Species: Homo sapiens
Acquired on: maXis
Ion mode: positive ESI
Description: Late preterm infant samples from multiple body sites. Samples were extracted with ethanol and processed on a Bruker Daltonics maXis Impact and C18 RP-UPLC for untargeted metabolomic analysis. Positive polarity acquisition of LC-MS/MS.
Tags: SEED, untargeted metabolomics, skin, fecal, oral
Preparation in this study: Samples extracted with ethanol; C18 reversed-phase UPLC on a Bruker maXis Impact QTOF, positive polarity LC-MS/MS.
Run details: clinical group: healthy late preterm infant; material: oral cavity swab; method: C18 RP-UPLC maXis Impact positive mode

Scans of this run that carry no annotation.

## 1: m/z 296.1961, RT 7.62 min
# mass,intensity [%]
100.992,3.5
119.006,6.5
139.052,7.9
145.019,13.0
148.060,8.5
160.059,4.7
161.067,39.9
163.030,26.2
179.005,4.7
181.041,26.6
183.081,40.4
189.046,20.5
197.018,4.1
205.093,30.6
207.057,51.3
208.058,3.3
215.028,6.3
225.066,8.7
233.070,39.3
234.080,4.0
251.082,56.9
252.090,5.2
274.184,13.5
277.101,36.5
278.103,6.4
296.196,100.0

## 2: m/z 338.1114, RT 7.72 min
# mass,intensity [%]
105.036,24.5
215.029,23.2
251.083,25.3
277.099,28.0
338.113,100.0

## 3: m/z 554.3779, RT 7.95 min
# mass,intensity [%]
117.093,3.0
133.086,2.4
175.132,2.0
331.209,2.0
337.113,2.6
497.318,1.8
551.363,3.3
551.864,3.4
552.377,3.0
554.376,100.0

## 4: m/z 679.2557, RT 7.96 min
# mass,intensity [%]
333.285,1.0
337.108,49.8
338.111,11.6
339.111,1.0
365.138,100.0
366.143,21.4
367.147,3.5
677.245,1.5
677.488,43.1

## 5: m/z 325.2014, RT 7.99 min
# mass,intensity [%]
85.102,18.1
184.209,18.4
186.223,78.5
197.012,27.7
325.204,100.0

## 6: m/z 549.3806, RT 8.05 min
# mass,intensity [%]
115.080,1.1
233.079,1.6
337.105,19.8
338.111,2.5
407.073,1.2
546.409,16.7
547.309,1.2
547.367,9.0
547.409,7.4
549.379,100.0

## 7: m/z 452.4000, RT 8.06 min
# mass,intensity [%]
89.062,44.5
121.101,37.1
149.062,58.1
173.136,38.4
421.350,82.1
437.354,86.0
449.308,100.0
450.311,41.5

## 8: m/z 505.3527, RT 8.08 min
# mass,intensity [%]
101.062,3.6
186.087,1.6
337.104,1.7
377.197,1.6
502.382,17.2
503.373,4.1
505.355,100.0

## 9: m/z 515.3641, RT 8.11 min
# mass,intensity [%]
149.060,4.6
283.068,5.2
307.274,4.4
371.255,4.2
397.275,25.6
398.274,4.2
439.281,6.7
477.337,6.8
513.365,23.0
515.361,100.0

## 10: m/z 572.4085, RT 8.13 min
# mass,intensity [%]
59.052,10.3
89.063,6.8
95.089,5.8
117.091,28.3
133.087,7.5
159.118,5.6
175.135,12.7
233.173,6.9
255.160,6.4
261.112,45.4
262.118,6.7
313.200,13.2
337.108,100.0
338.111,7.5
365.141,29.2
366.144,7.8
389.253,11.7
447.298,10.5
505.336,11.0
545.374,8.2
563.376,7.0
569.334,5.4
569.405,21.6
570.345,5.7
570.410,7.8

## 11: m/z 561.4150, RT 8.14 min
# mass,intensity [%]
99.084,5.5
108.086,6.1
116.079,4.0
117.092,15.1
157.118,5.8
175.133,8.5
233.177,6.3
261.106,4.2
307.268,4.9
325.194,7.5
337.108,4.9
558.407,4.4
559.386,100.0

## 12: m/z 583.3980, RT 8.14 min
# mass,intensity [%]
117.091,3.0
135.082,1.1
175.133,1.8
203.117,1.3
267.157,2.7
337.106,3.9
365.150,1.1
389.259,1.3
447.297,1.6
580.388,3.1
580.891,2.0
581.295,1.4
581.369,1.5
581.401,1.9
583.398,100.0

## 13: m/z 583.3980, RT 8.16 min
# mass,intensity [%]
89.061,1.2
117.093,2.9
149.062,1.0
175.135,1.0
186.127,0.9
233.175,1.3
267.158,1.0
313.199,1.3
337.108,1.5
389.252,1.3
393.194,0.8
505.340,1.2
558.023,1.0
563.371,1.3
580.383,3.2
580.888,2.1
581.297,1.1
581.420,1.5
583.398,100.0

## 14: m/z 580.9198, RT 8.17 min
# mass,intensity [%]
81.032,39.2
117.092,55.3
133.087,30.2
157.105,44.3
163.076,31.0
175.133,77.7
267.157,100.0
337.105,95.7
338.111,32.6
365.137,32.6
371.248,32.9
505.338,63.9
563.386,41.6
564.389,43.9
577.411,41.6
577.890,36.1
578.383,37.7
579.359,56.9

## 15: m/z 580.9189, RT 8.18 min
# mass,intensity [%]
117.093,78.6
175.133,80.1
265.145,40.3
267.158,65.8
313.194,43.4
331.209,67.9
337.106,100.0
389.251,89.8
447.299,99.0
505.336,79.1
579.381,56.6

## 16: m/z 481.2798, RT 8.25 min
# mass,intensity [%]
105.033,3.6
425.217,8.3
426.219,4.4
479.351,3.3
481.281,100.0

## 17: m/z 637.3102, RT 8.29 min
# mass,intensity [%]
147.118,5.1
148.122,1.1
189.164,1.3
239.048,3.4
295.111,2.2
325.199,2.0
337.025,22.0
337.108,1.9
338.029,2.6
393.088,35.2
394.092,4.9
449.155,1.7
469.118,4.2
525.184,30.0
526.185,8.7
527.190,1.7
581.247,100.0
582.249,33.8
583.253,7.3
584.257,1.1
637.309,41.7

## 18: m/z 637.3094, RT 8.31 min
# mass,intensity [%]
83.051,1.1
147.118,8.2
161.134,1.1
189.165,2.0
239.048,4.6
260.992,1.2
295.111,2.3
325.201,1.3
337.026,28.4
338.029,3.2
355.034,1.0
393.089,39.2
394.093,6.9
395.091,1.2
449.151,1.5
469.121,6.9
470.126,1.3
525.183,32.2
526.187,9.5
527.192,1.4
581.247,100.0
582.249,31.2
583.253,5.4
637.310,38.4

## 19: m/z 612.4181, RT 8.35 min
# mass,intensity [%]
117.093,1.8
125.004,1.9
133.087,1.5
175.136,2.7
180.991,2.5
233.177,1.4
259.036,1.6
267.152,1.6
269.136,2.9
283.263,2.7
337.105,2.1
389.175,1.6
401.300,1.8
505.341,2.0
543.237,1.7
608.875,6.7
609.384,4.8
609.893,3.1
610.358,2.6
610.894,1.3
612.419,100.0

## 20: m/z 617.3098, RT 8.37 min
# mass,intensity [%]
177.029,5.7
179.068,11.4
259.035,11.0
269.137,23.8
270.137,5.9
275.032,9.0
315.100,21.5
317.172,4.9
331.091,8.5
333.108,4.3
351.150,4.1
389.172,11.8
393.975,12.3
401.290,4.7
413.979,11.1
415.978,8.0
455.987,6.0
475.996,15.5
477.991,17.6
487.174,6.7
540.008,51.7
543.237,8.4
558.017,13.7
561.249,14.0
613.919,9.5
614.427,14.1
615.447,12.3
617.309,100.0

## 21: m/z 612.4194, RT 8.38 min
# mass,intensity [%]
117.092,2.2
155.076,0.9
175.135,2.0
179.067,1.5
180.990,2.2
209.061,0.9
233.178,1.7
265.120,1.0
269.136,2.3
283.265,2.2
315.098,3.0
315.169,1.4
331.214,0.9
337.103,1.1
389.253,1.0
417.244,1.3
447.291,1.2
490.348,1.0
505.336,1.3
561.253,1.2
608.880,4.1
609.340,5.1
609.366,5.2
609.415,3.1
609.914,1.9
610.345,2.8
610.417,1.7
612.419,100.0

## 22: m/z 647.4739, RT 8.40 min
# mass,intensity [%]
125.002,1.0
337.107,100.0
338.110,10.8
644.399,2.2
645.402,1.8
647.473,48.7

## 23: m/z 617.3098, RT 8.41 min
# mass,intensity [%]
167.069,5.3
177.030,4.3
179.069,14.0
259.034,12.2
269.137,22.4
275.030,7.0
315.099,26.5
316.100,4.3
331.089,4.7
331.954,4.0
351.137,4.1
389.172,13.9
393.973,6.8
413.981,4.8
415.973,5.3
455.987,9.1
475.993,10.0
477.992,15.2
540.009,58.3
543.230,5.0
558.015,14.2
561.248,11.5
562.249,4.1
613.921,13.8
614.431,6.1
615.385,6.6
615.440,11.3
617.310,100.0

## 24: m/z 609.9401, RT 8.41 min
# mass,intensity [%]
115.076,4.2
117.092,12.7
125.002,3.9
133.086,4.5
169.027,5.3
180.991,6.9
215.131,4.8
265.124,4.9
283.258,5.4
313.201,5.0
323.087,3.9
331.212,3.8
367.114,3.5
389.256,8.1
401.290,6.0
417.235,3.8
427.304,5.0
445.313,9.1
446.324,6.3
447.292,5.8
489.342,9.1
533.374,5.5
551.323,4.4
563.377,3.9
577.394,4.1
607.412,4.3
607.450,4.3
608.375,100.0

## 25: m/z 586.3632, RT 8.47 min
# mass,intensity [%]
85.102,3.7
125.001,7.7
133.087,7.0
257.083,3.5
367.115,11.5
383.274,3.2
401.288,6.5
411.141,6.0
411.362,4.3
427.307,3.3
445.316,13.6
446.320,3.8
455.165,4.8
471.342,4.5
489.343,8.7
507.275,3.2
515.361,3.3
533.367,4.9
543.216,5.5
551.299,3.3
558.028,3.7
559.376,6.4
577.398,7.1
578.400,4.3
583.386,14.0
583.899,3.2
584.386,11.2
586.362,100.0

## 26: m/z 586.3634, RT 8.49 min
# mass,intensity [%]
89.061,3.9
115.079,3.9
125.000,8.3
133.087,7.1
151.020,4.6
169.026,8.7
323.087,8.1
337.109,7.1
367.116,11.0
401.287,7.4
411.147,9.2
427.311,5.4
445.318,10.9
446.314,4.2
455.166,7.0
471.332,8.0
489.343,13.0
490.357,5.1
515.360,4.7
533.365,5.5
534.373,5.6
543.230,3.5
559.386,5.2
577.398,8.0
583.407,13.9
583.904,5.2
584.384,13.0
586.361,100.0

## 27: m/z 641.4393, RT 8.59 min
# mass,intensity [%]
117.092,3.3
133.088,0.7
141.164,0.7
157.103,0.8
157.122,1.0
169.025,0.8
175.132,2.4
186.127,1.7
233.175,1.8
291.225,1.0
297.285,1.1
325.199,7.2
326.203,2.2
327.199,0.7
337.104,6.0
338.109,1.4
371.244,1.4
389.249,1.8
447.289,2.1
505.330,1.1
563.372,1.6
621.417,1.2
638.367,0.8
638.425,0.8
638.924,1.0
639.376,1.2
639.436,1.9
641.438,100.0

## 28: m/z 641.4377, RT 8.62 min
# mass,intensity [%]
117.092,1.8
133.086,1.5
157.104,0.8
175.133,1.6
177.119,0.8
186.124,1.0
233.175,2.0
255.159,0.8
297.281,0.9
303.146,0.7
313.202,0.8
325.197,5.0
326.208,1.2
331.209,0.6
337.105,5.1
338.105,0.6
371.244,0.7
389.254,2.0
390.256,1.1
447.294,2.0
505.339,1.7
563.380,2.5
621.420,2.1
638.429,1.4
638.932,0.7
639.376,0.8
639.447,1.7
641.439,100.0

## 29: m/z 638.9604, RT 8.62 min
# mass,intensity [%]
115.075,9.8
117.090,47.4
125.000,12.0
139.111,12.3
157.122,14.3
175.135,50.1
186.125,26.5
233.177,22.7
291.216,10.7
303.142,22.4
313.201,19.1
325.197,100.0
326.201,15.4
331.210,18.9
337.106,57.0
338.111,9.9
389.256,28.7
447.294,35.0
505.340,23.8
506.347,12.7
563.381,21.6
621.415,14.3
622.430,11.0
635.430,38.0
636.427,15.5
637.397,41.5
637.447,20.7

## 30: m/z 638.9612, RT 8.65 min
# mass,intensity [%]
99.079,10.8
115.074,13.1
117.091,54.7
157.105,21.9
157.121,17.8
175.134,23.3
186.125,14.2
233.173,14.7
255.159,12.2
313.202,14.6
314.202,11.9
325.199,100.0
326.199,17.4
331.214,9.4
337.106,70.5
338.106,21.5
371.240,11.0
389.254,30.2
401.276,8.8
415.300,12.3
447.293,32.7
448.299,9.3
505.336,23.6
563.381,16.4
621.422,18.3
635.418,36.0
636.433,18.9
637.399,48.1
